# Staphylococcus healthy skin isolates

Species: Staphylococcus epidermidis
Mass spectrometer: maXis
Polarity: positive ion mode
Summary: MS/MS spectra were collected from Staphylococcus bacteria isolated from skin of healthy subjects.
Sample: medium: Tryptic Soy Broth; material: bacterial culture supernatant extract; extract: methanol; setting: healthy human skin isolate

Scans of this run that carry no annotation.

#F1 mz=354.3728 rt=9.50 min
• mz = 105.0555 rel = 81
• mz = 112.1075 rel = 53
• mz = 185.0948 rel = 58
• mz = 221.1167 rel = 100

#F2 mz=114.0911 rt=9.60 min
• mz = 114.0701 rel = 32
• mz = 114.0933 rel = 100

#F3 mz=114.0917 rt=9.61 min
• mz = 79.0594 rel = 11
• mz = 114.0895 rel = 100

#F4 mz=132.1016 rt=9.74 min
• mz = 85.9763 rel = 3
• mz = 86.0934 rel = 14
• mz = 121.9685 rel = 10
• mz = 123.9605 rel = 14
• mz = 132.0993 rel = 100

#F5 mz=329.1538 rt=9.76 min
• mz = 183.0655 rel = 47
• mz = 193.0201 rel = 43
• mz = 209.1036 rel = 57
• mz = 236.8952 rel = 46
• mz = 270.2632 rel = 72
• mz = 282.8997 rel = 87
• mz = 284.1519 rel = 52
• mz = 313.2851 rel = 55
• mz = 325.0536 rel = 100
• mz = 327.1698 rel = 45

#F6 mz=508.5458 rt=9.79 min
• mz = 183.2104 rel = 4
• mz = 228.1411 rel = 4
• mz = 254.2484 rel = 5
• mz = 256.0533 rel = 5
• mz = 256.2589 rel = 11
• mz = 282.2749 rel = 5
• mz = 284.1772 rel = 5
• mz = 381.3881 rel = 4
• mz = 487.9974 rel = 6
• mz = 508.5474 rel = 100

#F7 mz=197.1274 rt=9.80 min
• mz = 109.0966 rel = 10
• mz = 168.0773 rel = 13
• mz = 169.1294 rel = 9
• mz = 172.9851 rel = 13
• mz = 197.1256 rel = 100

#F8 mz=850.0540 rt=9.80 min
• mz = 267.0060 rel = 13
• mz = 356.0693 rel = 14
• mz = 451.9578 rel = 14
• mz = 471.9456 rel = 14
• mz = 675.9578 rel = 14
• mz = 807.9180 rel = 12
• mz = 808.0047 rel = 100
• mz = 809.0024 rel = 20
• mz = 848.2301 rel = 12
• mz = 850.0459 rel = 20

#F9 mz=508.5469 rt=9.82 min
• mz = 113.0598 rel = 3
• mz = 219.1119 rel = 4
• mz = 256.2467 rel = 6
• mz = 256.2621 rel = 7
• mz = 282.3046 rel = 3
• mz = 283.2604 rel = 3
• mz = 284.2795 rel = 5
• mz = 312.3167 rel = 3
• mz = 421.2435 rel = 2
• mz = 508.5412 rel = 100

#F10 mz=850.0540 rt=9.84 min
• mz = 279.1958 rel = 22
• mz = 297.9340 rel = 22
• mz = 299.9316 rel = 22
• mz = 359.9418 rel = 33
• mz = 372.1039 rel = 19
• mz = 671.1131 rel = 28
• mz = 807.9183 rel = 24
• mz = 807.9752 rel = 63
• mz = 808.0234 rel = 100
• mz = 850.0527 rel = 45

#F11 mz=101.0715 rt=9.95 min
• mz = 100.1061 rel = 2
• mz = 100.9140 rel = 9
• mz = 101.0472 rel = 20
• mz = 101.0717 rel = 100

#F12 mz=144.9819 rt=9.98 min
• mz = 84.9583 rel = 42
• mz = 114.9293 rel = 23
• mz = 115.9615 rel = 22
• mz = 116.9455 rel = 30
• mz = 117.9817 rel = 58
• mz = 121.9655 rel = 100
• mz = 126.9647 rel = 20
• mz = 132.9633 rel = 36
• mz = 134.0037 rel = 20
• mz = 144.9808 rel = 77

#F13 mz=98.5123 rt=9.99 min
• mz = 87.0042 rel = 89
• mz = 91.0261 rel = 26
• mz = 97.0059 rel = 100
